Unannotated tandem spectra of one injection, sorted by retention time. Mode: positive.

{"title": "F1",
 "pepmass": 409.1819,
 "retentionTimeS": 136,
 "ms2": [[93.885, 8], [106.029, 9], [124.039, 10], [127.038, 9], [250.073, 11], [268.077, 10], [334.104, 10], [407.124, 13], [407.186, 17], [409.185, 100]]}

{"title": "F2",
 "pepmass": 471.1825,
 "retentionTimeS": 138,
 "ms2": [[155.078, 9], [177.056, 15], [201.005, 10], [229.127, 9], [233.082, 13], [234.087, 12], [261.110, 20], [460.210, 10], [468.219, 11], [471.184, 100]]}

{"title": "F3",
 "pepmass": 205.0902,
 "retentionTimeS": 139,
 "ms2": [[105.029, 19], [139.054, 11], [139.175, 7], [145.065, 6], [161.069, 9], [163.029, 10], [183.076, 15], [189.103, 7], [192.083, 11], [205.090, 100]]}

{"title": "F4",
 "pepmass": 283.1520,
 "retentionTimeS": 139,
 "ms2": [[105.034, 14], [143.091, 8], [160.989, 8], [172.060, 29], [215.026, 8], [232.072, 9], [259.077, 7], [260.986, 8], [281.137, 11], [283.151, 100]]}

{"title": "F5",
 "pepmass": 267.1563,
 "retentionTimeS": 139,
 "ms2": [[150.070, 9], [173.093, 10], [174.089, 8], [188.078, 8], [213.139, 8], [215.018, 11], [249.109, 25], [250.145, 7], [264.885, 8], [267.160, 100]]}

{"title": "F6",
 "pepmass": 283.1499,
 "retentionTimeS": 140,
 "ms2": [[107.084, 7], [135.923, 7], [187.033, 7], [200.000, 7], [231.028, 7], [233.023, 8], [243.145, 7], [265.141, 17], [281.135, 15], [283.150, 100]]}

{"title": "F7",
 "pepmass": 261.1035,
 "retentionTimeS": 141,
 "ms2": [[83.060, 84], [126.034, 56], [167.023, 66], [202.083, 100], [205.117, 64], [206.063, 86], [209.160, 70], [223.078, 64], [225.030, 60], [228.120, 70]]}

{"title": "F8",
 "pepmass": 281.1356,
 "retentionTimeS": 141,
 "ms2": [[81.034, 17], [105.031, 23], [149.058, 21], [156.012, 16], [156.997, 16], [187.069, 16], [202.075, 17], [238.111, 17], [251.125, 17], [281.133, 100]]}

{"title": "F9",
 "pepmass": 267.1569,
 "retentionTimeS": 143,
 "ms2": [[131.089, 3], [151.085, 2], [163.081, 2], [165.997, 2], [171.082, 4], [246.145, 3], [249.108, 3], [249.144, 4], [250.146, 3], [267.156, 100]]}

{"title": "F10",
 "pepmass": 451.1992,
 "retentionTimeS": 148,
 "ms2": [[137.007, 30], [209.114, 23], [229.159, 29], [233.076, 28], [259.115, 27], [264.154, 23], [305.091, 25], [317.108, 23], [394.214, 25], [449.232, 100]]}

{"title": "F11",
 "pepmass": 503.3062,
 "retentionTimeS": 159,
 "ms2": [[87.042, 7], [89.058, 100], [133.085, 93], [134.088, 11], [177.111, 42], [221.137, 15], [265.165, 8], [309.194, 10], [327.195, 7], [503.307, 77]]}

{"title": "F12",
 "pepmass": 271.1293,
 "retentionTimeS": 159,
 "ms2": [[89.061, 7], [105.034, 9], [125.094, 9], [141.094, 11], [179.000, 8], [227.105, 13], [249.123, 17], [251.078, 12], [269.148, 7], [271.130, 100]]}

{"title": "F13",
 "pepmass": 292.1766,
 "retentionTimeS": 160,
 "ms2": [[102.090, 10], [136.061, 47], [137.048, 7], [151.109, 8], [174.990, 6], [177.092, 7], [197.060, 6], [246.961, 6], [270.168, 7], [292.178, 100]]}

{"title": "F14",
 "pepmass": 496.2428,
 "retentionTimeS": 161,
 "ms2": [[175.036, 8], [176.043, 5], [265.078, 6], [291.062, 7], [309.079, 8], [354.113, 6], [408.149, 24], [493.231, 5], [494.265, 9], [496.246, 100]]}

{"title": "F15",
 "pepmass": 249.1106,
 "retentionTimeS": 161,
 "ms2": [[127.051, 7], [130.067, 10], [131.085, 12], [159.080, 12], [169.076, 10], [171.076, 12], [174.071, 10], [193.091, 7], [216.078, 11], [249.113, 100]]}

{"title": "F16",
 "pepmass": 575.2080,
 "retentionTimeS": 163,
 "ms2": [[181.052, 5], [261.112, 14], [265.134, 5], [337.102, 32], [338.110, 10], [365.137, 25], [366.141, 9], [397.092, 5], [572.315, 6], [575.210, 100]]}

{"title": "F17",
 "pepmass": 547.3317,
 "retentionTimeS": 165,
 "ms2": [[89.059, 39], [133.084, 35], [177.111, 26], [221.131, 8], [233.078, 17], [337.105, 100], [338.106, 12], [339.113, 8], [545.197, 15], [547.334, 55]]}

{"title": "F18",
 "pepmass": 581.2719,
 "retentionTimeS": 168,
 "ms2": [[265.136, 5], [267.155, 100], [268.128, 2], [268.160, 24], [337.104, 28], [338.077, 2], [338.104, 6], [365.138, 4], [523.272, 5], [579.295, 4]]}

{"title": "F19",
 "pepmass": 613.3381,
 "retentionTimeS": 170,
 "ms2": [[181.048, 5], [267.154, 23], [268.157, 9], [291.174, 3], [309.179, 6], [337.103, 3], [365.142, 3], [367.204, 3], [610.394, 3], [613.342, 100]]}

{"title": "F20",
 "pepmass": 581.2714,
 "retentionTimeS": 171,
 "ms2": [[89.041, 1], [181.049, 1], [241.051, 1], [266.135, 1], [267.156, 100], [268.161, 14], [269.127, 1], [337.104, 11], [338.111, 4], [338.854, 1]]}

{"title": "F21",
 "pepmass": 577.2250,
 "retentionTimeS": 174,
 "ms2": [[261.110, 23], [262.108, 11], [265.144, 9], [267.157, 26], [337.107, 61], [338.106, 8], [365.134, 48], [366.141, 7], [574.257, 8], [577.227, 100]]}

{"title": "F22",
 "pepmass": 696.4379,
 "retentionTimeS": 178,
 "ms2": [[89.058, 32], [133.086, 12], [177.113, 15], [227.063, 11], [245.064, 14], [263.078, 14], [415.164, 34], [679.417, 29], [680.424, 14], [696.439, 100]]}

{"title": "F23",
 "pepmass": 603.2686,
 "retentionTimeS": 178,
 "ms2": [[209.045, 5], [227.059, 15], [245.069, 35], [263.080, 31], [264.086, 4], [281.094, 3], [365.132, 3], [415.163, 100], [416.165, 24], [433.172, 4]]}

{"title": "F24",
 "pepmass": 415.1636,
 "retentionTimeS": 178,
 "ms2": [[163.039, 7], [227.059, 37], [245.070, 76], [246.075, 14], [263.079, 80], [264.083, 21], [379.176, 6], [406.197, 7], [413.117, 6], [415.162, 100]]}

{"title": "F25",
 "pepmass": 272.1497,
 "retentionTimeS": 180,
 "ms2": [[119.044, 7], [127.113, 10], [151.073, 10], [173.071, 37], [174.077, 29], [184.075, 7], [197.155, 7], [209.084, 7], [223.050, 8], [272.152, 100]]}

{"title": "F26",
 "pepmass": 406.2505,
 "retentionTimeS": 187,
 "ms2": [[80.050, 17], [89.058, 100], [90.062, 27], [107.069, 16], [124.081, 41], [133.083, 61], [155.097, 60], [177.112, 76], [199.125, 21], [221.138, 26]]}

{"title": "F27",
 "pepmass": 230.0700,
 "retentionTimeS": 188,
 "ms2": [[105.032, 66], [106.035, 6], [149.057, 13], [150.062, 14], [163.029, 6], [179.002, 12], [197.011, 24], [207.052, 7], [215.021, 29], [230.070, 100]]}

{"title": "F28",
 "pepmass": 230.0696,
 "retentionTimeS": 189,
 "ms2": [[105.032, 76], [149.058, 23], [150.061, 21], [160.990, 8], [163.027, 8], [179.002, 9], [197.011, 30], [207.054, 10], [215.023, 43], [230.069, 100]]}

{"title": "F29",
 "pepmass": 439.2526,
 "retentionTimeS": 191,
 "ms2": [[89.058, 17], [133.085, 29], [144.078, 9], [166.088, 11], [177.108, 9], [188.098, 8], [199.123, 13], [210.119, 22], [233.078, 100], [437.245, 11]]}

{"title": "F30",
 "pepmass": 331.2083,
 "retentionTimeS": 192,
 "ms2": [[105.033, 4], [119.087, 3], [149.058, 100], [150.061, 6], [191.030, 4], [193.052, 2], [329.146, 6], [329.188, 5], [329.245, 4], [331.207, 63]]}

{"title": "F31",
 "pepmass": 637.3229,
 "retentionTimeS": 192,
 "ms2": [[211.124, 4], [269.131, 6], [271.149, 7], [285.159, 11], [343.165, 45], [344.173, 80], [345.176, 16], [469.256, 9], [512.241, 6], [637.323, 100]]}

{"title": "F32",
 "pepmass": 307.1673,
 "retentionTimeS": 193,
 "ms2": [[122.058, 52], [136.074, 13], [138.089, 19], [150.054, 58], [164.070, 17], [244.131, 15], [262.142, 14], [272.127, 14], [289.154, 100], [290.157, 23]]}

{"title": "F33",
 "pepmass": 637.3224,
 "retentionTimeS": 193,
 "ms2": [[211.122, 6], [271.143, 9], [285.158, 6], [343.165, 45], [344.172, 87], [345.177, 17], [469.258, 13], [470.257, 5], [512.237, 9], [637.324, 100]]}

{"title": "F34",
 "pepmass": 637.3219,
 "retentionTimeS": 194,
 "ms2": [[285.157, 17], [324.189, 5], [337.105, 8], [343.121, 6], [343.162, 48], [344.172, 100], [345.176, 21], [469.252, 14], [635.323, 6], [637.324, 73]]}

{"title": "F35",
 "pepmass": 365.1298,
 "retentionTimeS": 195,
 "ms2": [[125.060, 73], [159.075, 84], [184.196, 67], [206.084, 69], [241.068, 88], [251.126, 100], [277.137, 82], [278.925, 76], [345.187, 76], [349.191, 78]]}

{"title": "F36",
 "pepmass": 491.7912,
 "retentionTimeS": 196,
 "ms2": [[89.057, 100], [133.084, 25], [141.081, 19], [144.078, 27], [166.088, 27], [177.113, 29], [221.137, 25], [472.208, 19], [480.803, 21], [489.324, 21]]}

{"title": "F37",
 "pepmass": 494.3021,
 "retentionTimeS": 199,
 "ms2": [[89.057, 12], [124.083, 4], [133.085, 11], [177.105, 6], [188.108, 4], [221.140, 6], [474.356, 100], [475.363, 31], [476.356, 4], [491.257, 5]]}

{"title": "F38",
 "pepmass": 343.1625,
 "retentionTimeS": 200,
 "ms2": [[89.055, 3], [105.032, 18], [163.074, 86], [164.078, 5], [181.050, 3], [197.116, 2], [264.236, 2], [309.204, 3], [341.154, 3], [343.163, 100]]}

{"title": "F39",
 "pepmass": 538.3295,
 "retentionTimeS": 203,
 "ms2": [[89.058, 65], [111.074, 15], [124.079, 28], [133.085, 100], [155.103, 24], [177.111, 87], [178.111, 15], [199.123, 18], [221.134, 29], [535.274, 20]]}

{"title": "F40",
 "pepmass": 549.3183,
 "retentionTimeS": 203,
 "ms2": [[89.058, 10], [133.084, 8], [166.091, 7], [177.108, 4], [188.105, 5], [233.077, 21], [243.151, 5], [337.104, 100], [338.107, 16], [357.138, 5]]}

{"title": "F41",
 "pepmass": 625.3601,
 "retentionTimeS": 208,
 "ms2": [[301.155, 23], [337.099, 17], [344.174, 34], [468.249, 96], [469.255, 37], [593.335, 74], [594.325, 20], [622.022, 36], [623.037, 15], [625.362, 100]]}

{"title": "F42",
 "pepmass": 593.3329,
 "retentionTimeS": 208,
 "ms2": [[285.162, 19], [307.168, 14], [343.165, 59], [344.172, 76], [345.180, 56], [468.251, 38], [469.254, 19], [470.263, 13], [591.320, 18], [593.335, 100]]}

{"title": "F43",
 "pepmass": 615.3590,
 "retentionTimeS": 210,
 "ms2": [[89.058, 37], [133.085, 63], [149.057, 28], [202.082, 100], [232.128, 58], [307.167, 28], [337.110, 29], [492.254, 89], [613.250, 31], [613.321, 36]]}

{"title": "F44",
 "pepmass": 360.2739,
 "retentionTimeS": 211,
 "ms2": [[105.031, 6], [125.093, 10], [153.088, 6], [163.075, 100], [164.078, 17], [174.149, 7], [217.165, 7], [246.171, 29], [326.656, 7], [360.275, 85]]}

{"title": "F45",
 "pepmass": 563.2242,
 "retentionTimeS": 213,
 "ms2": [[95.088, 7], [249.104, 12], [311.143, 6], [337.104, 100], [338.106, 27], [378.821, 7], [393.174, 7], [489.681, 7], [559.693, 7], [561.302, 8]]}

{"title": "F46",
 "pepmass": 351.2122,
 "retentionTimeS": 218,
 "ms2": [[125.091, 2], [228.118, 2], [243.087, 2], [249.154, 2], [283.208, 2], [330.127, 2], [333.242, 3], [349.168, 7], [349.199, 22], [351.214, 100]]}

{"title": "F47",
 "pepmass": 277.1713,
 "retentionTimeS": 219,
 "ms2": [[91.051, 9], [117.004, 6], [121.106, 8], [133.046, 10], [157.044, 6], [174.939, 6], [180.956, 6], [204.180, 5], [220.049, 5], [277.168, 100]]}

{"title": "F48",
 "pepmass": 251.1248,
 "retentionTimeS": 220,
 "ms2": [[103.076, 7], [135.119, 10], [151.149, 13], [159.031, 9], [160.089, 9], [182.996, 8], [206.182, 12], [215.096, 7], [235.943, 8], [251.126, 100]]}

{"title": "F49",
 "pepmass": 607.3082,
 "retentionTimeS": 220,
 "ms2": [[288.142, 15], [293.168, 18], [301.154, 67], [302.161, 28], [315.133, 40], [317.148, 100], [318.154, 40], [337.098, 22], [365.139, 16], [607.313, 29]]}

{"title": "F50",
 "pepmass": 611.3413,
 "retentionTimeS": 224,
 "ms2": [[180.104, 16], [267.157, 18], [301.150, 19], [303.167, 16], [304.164, 12], [319.161, 100], [320.163, 19], [337.103, 16], [608.309, 14], [611.337, 29]]}

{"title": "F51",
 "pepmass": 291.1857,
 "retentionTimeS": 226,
 "ms2": [[91.055, 7], [105.031, 10], [191.100, 6], [199.119, 6], [200.125, 8], [209.248, 7], [264.771, 6], [285.065, 8], [289.165, 6], [291.187, 100]]}

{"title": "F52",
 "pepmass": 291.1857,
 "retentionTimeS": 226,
 "ms2": [[91.052, 20], [99.042, 7], [133.104, 9], [135.078, 10], [165.004, 8], [179.959, 8], [197.132, 8], [200.129, 12], [288.052, 8], [291.187, 100]]}

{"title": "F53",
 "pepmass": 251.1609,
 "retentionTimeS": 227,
 "ms2": [[79.017, 3], [127.107, 4], [134.052, 6], [148.080, 4], [155.065, 3], [161.098, 4], [215.098, 4], [227.017, 4], [233.145, 4], [251.162, 100]]}

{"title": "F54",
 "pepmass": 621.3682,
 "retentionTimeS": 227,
 "ms2": [[165.053, 27], [307.178, 25], [311.265, 23], [337.108, 49], [349.204, 22], [369.181, 22], [371.201, 27], [518.032, 24], [619.324, 23], [621.368, 100]]}

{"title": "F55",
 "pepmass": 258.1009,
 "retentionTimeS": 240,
 "ms2": [[99.076, 21], [105.029, 24], [163.071, 39], [178.998, 45], [197.012, 35], [197.083, 52], [206.087, 56], [215.023, 76], [239.113, 18], [258.100, 100]]}

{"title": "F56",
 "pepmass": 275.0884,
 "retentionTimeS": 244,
 "ms2": [[161.127, 3], [179.078, 4], [187.118, 5], [199.044, 3], [208.813, 4], [239.116, 6], [245.129, 5], [257.194, 3], [270.933, 3], [275.087, 100]]}

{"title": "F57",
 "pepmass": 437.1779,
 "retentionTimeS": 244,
 "ms2": [[156.143, 12], [257.122, 13], [281.132, 13], [315.211, 21], [371.081, 16], [377.158, 20], [435.187, 13], [435.230, 49], [435.274, 71], [437.179, 100]]}

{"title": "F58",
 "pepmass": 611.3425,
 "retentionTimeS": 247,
 "ms2": [[150.090, 42], [151.093, 10], [168.099, 58], [207.112, 10], [275.174, 28], [276.175, 10], [293.187, 100], [294.188, 28], [350.698, 10], [611.345, 55]]}

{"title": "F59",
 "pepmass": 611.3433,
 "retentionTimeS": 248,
 "ms2": [[83.082, 20], [150.089, 48], [168.101, 84], [169.105, 26], [180.104, 18], [275.170, 20], [293.188, 100], [560.213, 17], [609.330, 28], [611.347, 71]]}

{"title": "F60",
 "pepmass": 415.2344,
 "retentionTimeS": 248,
 "ms2": [[97.099, 11], [125.090, 10], [143.107, 9], [153.092, 10], [171.109, 11], [351.185, 8], [381.277, 8], [397.217, 9], [413.281, 8], [415.230, 100]]}

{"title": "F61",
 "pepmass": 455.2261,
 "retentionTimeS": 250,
 "ms2": [[107.085, 11], [187.070, 11], [227.158, 11], [282.094, 13], [318.115, 10], [331.200, 10], [365.211, 10], [379.191, 12], [453.274, 24], [455.227, 100]]}

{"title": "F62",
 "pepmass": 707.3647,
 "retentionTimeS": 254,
 "ms2": [[290.101, 12], [295.183, 12], [337.108, 28], [365.090, 14], [365.134, 100], [366.137, 38], [383.184, 12], [599.813, 12], [705.455, 15], [707.367, 41]]}

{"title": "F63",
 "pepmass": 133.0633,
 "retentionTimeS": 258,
 "ms2": [[79.053, 4], [86.056, 3], [86.095, 10], [90.944, 7], [113.961, 6], [133.063, 100]]}

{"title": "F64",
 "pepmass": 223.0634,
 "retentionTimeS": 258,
 "ms2": [[99.041, 20], [105.033, 25], [113.094, 23], [195.960, 20], [196.054, 24], [202.097, 26], [207.025, 26], [209.008, 32], [213.069, 17], [223.062, 100]]}

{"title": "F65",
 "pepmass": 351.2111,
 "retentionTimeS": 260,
 "ms2": [[137.097, 30], [161.059, 31], [212.099, 29], [218.064, 44], [259.049, 34], [301.189, 28], [308.193, 28], [325.136, 29], [328.666, 36], [349.203, 100]]}

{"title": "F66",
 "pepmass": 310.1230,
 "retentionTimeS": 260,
 "ms2": [[100.021, 45], [116.015, 34], [118.029, 41], [166.956, 100], [223.020, 10], [254.062, 19], [279.079, 10], [293.209, 10], [308.185, 11], [310.120, 27]]}

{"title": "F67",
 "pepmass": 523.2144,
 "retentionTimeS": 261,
 "ms2": [[105.066, 13], [117.068, 20], [183.129, 14], [229.076, 16], [463.190, 50], [507.499, 15], [520.355, 13], [521.296, 23], [521.349, 49], [523.215, 100]]}

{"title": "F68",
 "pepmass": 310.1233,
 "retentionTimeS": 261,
 "ms2": [[95.083, 9], [100.020, 37], [116.014, 32], [118.031, 31], [166.955, 100], [184.964, 8], [198.001, 21], [223.017, 26], [254.058, 25], [293.206, 12]]}

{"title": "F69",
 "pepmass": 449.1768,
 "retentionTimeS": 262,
 "ms2": [[210.118, 4], [233.079, 4], [245.129, 3], [333.095, 4], [334.099, 4], [376.739, 3], [395.734, 3], [431.332, 3], [447.282, 6], [449.178, 100]]}

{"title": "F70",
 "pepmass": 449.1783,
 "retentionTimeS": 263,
 "ms2": [[149.060, 3], [199.145, 3], [241.146, 5], [333.094, 7], [334.098, 3], [407.053, 4], [413.301, 4], [430.298, 4], [447.270, 6], [449.179, 100]]}

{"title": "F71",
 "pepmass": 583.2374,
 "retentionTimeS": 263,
 "ms2": [[143.083, 12], [177.053, 12], [383.183, 10], [456.321, 10], [463.196, 12], [523.217, 24], [524.213, 18], [580.348, 19], [581.356, 20], [583.237, 100]]}

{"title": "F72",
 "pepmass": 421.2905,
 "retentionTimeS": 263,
 "ms2": [[105.072, 12], [234.148, 12], [251.102, 14], [288.826, 13], [337.109, 12], [365.140, 14], [403.275, 13], [419.201, 20], [419.274, 58], [421.287, 100]]}

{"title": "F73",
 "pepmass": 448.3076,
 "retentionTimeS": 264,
 "ms2": [[123.077, 28], [133.065, 100], [134.068, 24], [242.210, 21], [286.685, 23], [295.000, 20], [355.258, 34], [430.203, 22], [446.372, 24], [448.302, 76]]}

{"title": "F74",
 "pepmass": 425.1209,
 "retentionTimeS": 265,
 "ms2": [[121.104, 17], [149.063, 10], [152.997, 11], [163.079, 12], [180.987, 10], [253.146, 10], [307.090, 9], [325.208, 9], [357.186, 10], [425.119, 100]]}

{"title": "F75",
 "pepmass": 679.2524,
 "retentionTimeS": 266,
 "ms2": [[228.140, 5], [321.116, 3], [337.020, 3], [337.105, 74], [338.110, 9], [365.136, 100], [366.141, 23], [369.126, 3], [503.319, 3], [676.313, 3]]}

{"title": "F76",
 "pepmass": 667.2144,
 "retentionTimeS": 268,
 "ms2": [[325.210, 1], [337.059, 2], [337.103, 47], [338.105, 11], [353.031, 2], [353.100, 100], [353.219, 2], [354.105, 21], [355.103, 4], [664.384, 2]]}

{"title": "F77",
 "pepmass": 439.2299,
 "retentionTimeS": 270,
 "ms2": [[101.063, 9], [124.042, 8], [149.061, 9], [163.078, 9], [203.032, 8], [334.099, 8], [404.293, 8], [437.258, 16], [437.295, 16], [439.231, 100]]}

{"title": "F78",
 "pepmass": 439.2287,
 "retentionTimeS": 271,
 "ms2": [[137.000, 8], [163.070, 8], [233.083, 19], [249.193, 9], [250.147, 11], [298.117, 8], [374.258, 10], [437.152, 8], [437.290, 16], [439.230, 100]]}

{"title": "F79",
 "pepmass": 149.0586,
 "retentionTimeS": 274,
 "ms2": [[77.034, 1], [105.032, 14], [121.027, 2], [130.089, 2], [149.059, 100]]}

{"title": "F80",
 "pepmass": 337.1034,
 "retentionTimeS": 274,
 "ms2": [[86.092, 1], [105.007, 1], [160.809, 1], [167.102, 1], [169.107, 1], [205.122, 1], [319.218, 1], [335.183, 5], [335.221, 11], [337.104, 100]]}

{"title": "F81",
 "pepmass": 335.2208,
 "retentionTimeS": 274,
 "ms2": [[149.059, 35], [150.062, 33], [151.060, 4], [165.136, 5], [237.297, 5], [249.173, 5], [279.232, 8], [297.259, 5], [333.205, 16], [335.216, 100]]}

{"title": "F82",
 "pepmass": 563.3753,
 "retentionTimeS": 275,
 "ms2": [[177.051, 5], [345.206, 4], [353.101, 11], [365.231, 5], [381.228, 4], [505.304, 4], [529.344, 4], [561.294, 6], [561.335, 19], [563.370, 100]]}

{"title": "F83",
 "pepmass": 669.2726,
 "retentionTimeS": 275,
 "ms2": [[227.143, 20], [337.107, 50], [353.097, 41], [354.103, 9], [429.194, 9], [489.212, 12], [538.243, 9], [549.221, 22], [609.260, 21], [669.276, 100]]}

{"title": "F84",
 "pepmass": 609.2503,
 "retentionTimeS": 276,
 "ms2": [[183.118, 16], [277.025, 14], [291.152, 12], [294.209, 12], [337.107, 17], [489.200, 18], [549.234, 32], [550.223, 18], [607.375, 13], [609.259, 100]]}

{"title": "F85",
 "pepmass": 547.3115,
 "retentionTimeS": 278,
 "ms2": [[169.981, 8], [227.127, 7], [233.076, 11], [332.094, 9], [335.210, 7], [337.103, 100], [338.110, 22], [387.201, 8], [545.313, 14], [545.337, 15]]}

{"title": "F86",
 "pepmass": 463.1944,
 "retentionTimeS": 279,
 "ms2": [[132.958, 5], [233.117, 6], [285.042, 5], [347.111, 6], [362.276, 5], [373.273, 8], [460.292, 6], [461.212, 6], [461.297, 13], [463.195, 100]]}

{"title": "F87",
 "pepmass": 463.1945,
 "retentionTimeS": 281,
 "ms2": [[229.163, 6], [236.172, 7], [279.114, 6], [330.068, 7], [347.100, 9], [455.203, 7], [460.253, 8], [461.225, 12], [461.285, 23], [463.191, 100]]}

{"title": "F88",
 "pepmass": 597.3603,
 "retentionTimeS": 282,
 "ms2": [[98.991, 17], [180.100, 100], [181.101, 20], [233.080, 17], [261.102, 16], [285.152, 16], [305.190, 35], [594.335, 43], [595.344, 50], [597.359, 96]]}

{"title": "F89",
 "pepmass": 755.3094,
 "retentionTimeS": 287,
 "ms2": [[143.085, 7], [195.116, 12], [253.161, 12], [313.179, 7], [365.133, 6], [515.225, 6], [575.246, 6], [695.288, 23], [696.286, 14], [755.311, 100]]}

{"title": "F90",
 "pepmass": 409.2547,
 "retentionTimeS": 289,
 "ms2": [[89.043, 10], [99.079, 9], [105.021, 12], [152.120, 12], [191.141, 11], [213.163, 9], [343.209, 10], [367.149, 9], [393.261, 11], [409.260, 100]]}

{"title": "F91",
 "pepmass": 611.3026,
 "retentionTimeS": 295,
 "ms2": [[97.908, 3], [149.057, 4], [155.103, 3], [212.103, 3], [262.141, 3], [423.194, 12], [437.146, 4], [609.316, 5], [609.387, 3], [611.305, 100]]}

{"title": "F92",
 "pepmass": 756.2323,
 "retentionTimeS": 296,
 "ms2": [[145.027, 15], [177.053, 60], [285.116, 15], [369.133, 72], [370.137, 12], [391.114, 100], [392.120, 18], [397.112, 17], [572.168, 21], [572.670, 28]]}

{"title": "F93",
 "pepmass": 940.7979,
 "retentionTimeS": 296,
 "ms2": [[145.027, 13], [177.054, 50], [369.131, 31], [388.107, 25], [397.108, 38], [443.103, 21], [461.107, 14], [572.171, 100], [572.670, 72], [573.169, 23]]}

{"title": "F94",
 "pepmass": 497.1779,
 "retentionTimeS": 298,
 "ms2": [[107.081, 1], [109.061, 1], [221.115, 1], [233.078, 12], [254.720, 1], [381.095, 15], [382.098, 4], [479.252, 1], [495.266, 1], [497.179, 100]]}

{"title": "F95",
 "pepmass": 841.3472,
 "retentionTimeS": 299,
 "ms2": [[167.085, 9], [177.049, 10], [179.088, 10], [339.196, 14], [369.186, 9], [481.218, 14], [662.278, 8], [781.310, 39], [782.325, 12], [841.348, 100]]}

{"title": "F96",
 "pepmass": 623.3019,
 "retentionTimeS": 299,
 "ms2": [[172.917, 13], [209.075, 12], [287.950, 11], [307.188, 11], [311.186, 11], [365.135, 11], [391.318, 12], [621.300, 14], [621.410, 70], [623.306, 100]]}

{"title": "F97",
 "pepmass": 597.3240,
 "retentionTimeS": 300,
 "ms2": [[189.112, 2], [227.127, 2], [387.237, 2], [409.219, 11], [410.226, 2], [437.210, 4], [438.215, 2], [594.297, 2], [595.343, 10], [597.325, 100]]}

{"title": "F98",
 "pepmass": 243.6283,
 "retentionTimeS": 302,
 "ms2": [[121.105, 75], [138.081, 70], [180.062, 100], [186.065, 83], [189.048, 75], [215.021, 78], [221.013, 67], [240.085, 80], [241.126, 67], [241.800, 67]]}

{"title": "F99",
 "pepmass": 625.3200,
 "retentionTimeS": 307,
 "ms2": [[237.116, 7], [285.178, 11], [337.106, 17], [437.210, 11], [469.756, 7], [521.528, 7], [540.006, 7], [622.031, 12], [622.378, 7], [625.323, 100]]}

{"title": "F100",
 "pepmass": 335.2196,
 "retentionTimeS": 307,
 "ms2": [[105.030, 1], [147.117, 1], [149.058, 5], [150.061, 2], [175.116, 1], [262.141, 1], [263.093, 2], [284.728, 1], [333.206, 1], [335.220, 100]]}

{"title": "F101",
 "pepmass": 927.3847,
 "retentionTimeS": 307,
 "ms2": [[117.070, 7], [507.235, 6], [687.290, 5], [747.324, 6], [791.008, 5], [867.359, 11], [923.009, 52], [924.016, 18], [925.026, 7], [927.386, 100]]}

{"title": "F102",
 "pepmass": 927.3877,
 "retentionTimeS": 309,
 "ms2": [[183.114, 10], [305.190, 9], [321.931, 8], [567.262, 8], [678.988, 6], [807.367, 9], [867.362, 22], [923.011, 86], [924.022, 23], [927.385, 100]]}

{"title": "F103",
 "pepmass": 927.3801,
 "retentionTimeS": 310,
 "ms2": [[247.929, 7], [678.973, 13], [747.310, 7], [790.983, 8], [807.336, 7], [867.371, 25], [868.377, 7], [923.011, 100], [924.016, 30], [927.382, 84]]}

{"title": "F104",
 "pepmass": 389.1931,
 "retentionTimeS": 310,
 "ms2": [[105.053, 5], [147.119, 5], [235.141, 5], [251.086, 6], [266.948, 5], [371.258, 6], [379.123, 5], [387.202, 7], [387.247, 16], [389.194, 100]]}

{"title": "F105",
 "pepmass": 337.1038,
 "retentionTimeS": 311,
 "ms2": [[95.085, 1], [149.126, 1], [163.154, 1], [195.084, 1], [265.123, 1], [277.215, 1], [294.234, 1], [306.191, 1], [335.220, 32], [337.104, 100]]}

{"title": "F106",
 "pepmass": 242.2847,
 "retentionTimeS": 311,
 "ms2": [[95.088, 5], [97.103, 4], [99.078, 13], [105.031, 6], [121.096, 4], [129.062, 5], [129.095, 5], [172.129, 4], [185.085, 4], [242.285, 100]]}

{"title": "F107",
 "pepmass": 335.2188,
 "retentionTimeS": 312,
 "ms2": [[87.044, 1], [105.033, 1], [106.036, 1], [149.057, 3], [150.061, 2], [179.108, 1], [217.195, 1], [333.162, 1], [333.204, 5], [335.219, 100]]}

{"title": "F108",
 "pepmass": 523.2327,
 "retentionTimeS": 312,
 "ms2": [[145.027, 30], [151.037, 12], [177.054, 100], [178.057, 19], [354.172, 11], [381.165, 21], [505.223, 24], [506.226, 11], [521.300, 13], [523.239, 18]]}

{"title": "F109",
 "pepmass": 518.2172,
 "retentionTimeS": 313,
 "ms2": [[137.057, 8], [259.099, 9], [261.119, 7], [279.048, 6], [294.082, 7], [368.150, 10], [376.153, 6], [515.371, 18], [516.382, 7], [518.220, 100]]}

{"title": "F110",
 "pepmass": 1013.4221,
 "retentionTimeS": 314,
 "ms2": [[231.120, 7], [290.870, 8], [331.202, 7], [697.848, 7], [774.347, 8], [893.381, 6], [953.401, 17], [954.409, 11], [1009.219, 6], [1013.423, 100]]}

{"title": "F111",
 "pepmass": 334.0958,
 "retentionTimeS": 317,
 "ms2": [[105.032, 10], [149.059, 100], [150.062, 13], [179.001, 1], [197.011, 2], [215.022, 2], [334.096, 19]]}

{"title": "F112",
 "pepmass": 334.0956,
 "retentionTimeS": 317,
 "ms2": [[105.032, 12], [149.059, 100], [150.062, 15], [151.064, 1], [179.001, 2], [197.011, 3], [215.023, 3], [267.050, 1], [285.064, 1], [334.096, 17]]}

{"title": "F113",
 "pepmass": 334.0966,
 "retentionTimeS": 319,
 "ms2": [[105.032, 14], [149.059, 100], [150.062, 14], [151.064, 1], [160.990, 2], [179.001, 3], [197.012, 4], [215.022, 4], [285.062, 2], [334.096, 35]]}

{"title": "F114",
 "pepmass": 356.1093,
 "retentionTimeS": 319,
 "ms2": [[105.033, 23], [135.112, 3], [149.059, 100], [178.998, 5], [197.015, 4], [208.056, 3], [215.022, 11], [285.073, 2], [311.088, 3], [356.111, 24]]}

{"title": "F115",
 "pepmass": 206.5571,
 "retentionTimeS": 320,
 "ms2": [[105.032, 100], [150.985, 15], [165.112, 12], [169.996, 7], [177.000, 6], [179.001, 17], [184.006, 7], [195.051, 31], [197.009, 22], [204.054, 6]]}

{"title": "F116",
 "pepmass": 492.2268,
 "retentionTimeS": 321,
 "ms2": [[105.031, 9], [149.059, 19], [178.999, 3], [197.013, 7], [215.021, 6], [334.096, 100], [335.098, 11], [335.168, 5], [389.089, 3], [475.109, 10]]}

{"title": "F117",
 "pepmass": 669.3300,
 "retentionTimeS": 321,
 "ms2": [[149.059, 7], [337.102, 12], [337.203, 18], [353.078, 49], [355.214, 36], [356.217, 8], [373.226, 100], [374.226, 20], [391.233, 31], [669.332, 43]]}

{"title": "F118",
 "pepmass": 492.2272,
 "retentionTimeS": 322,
 "ms2": [[105.032, 13], [149.059, 25], [179.002, 7], [197.011, 7], [215.024, 6], [334.096, 100], [335.096, 10], [336.091, 4], [371.081, 5], [475.108, 10]]}

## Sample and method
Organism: Homo sapiens
Mass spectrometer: maXis
Material: feces
Study: Danone fermentation study
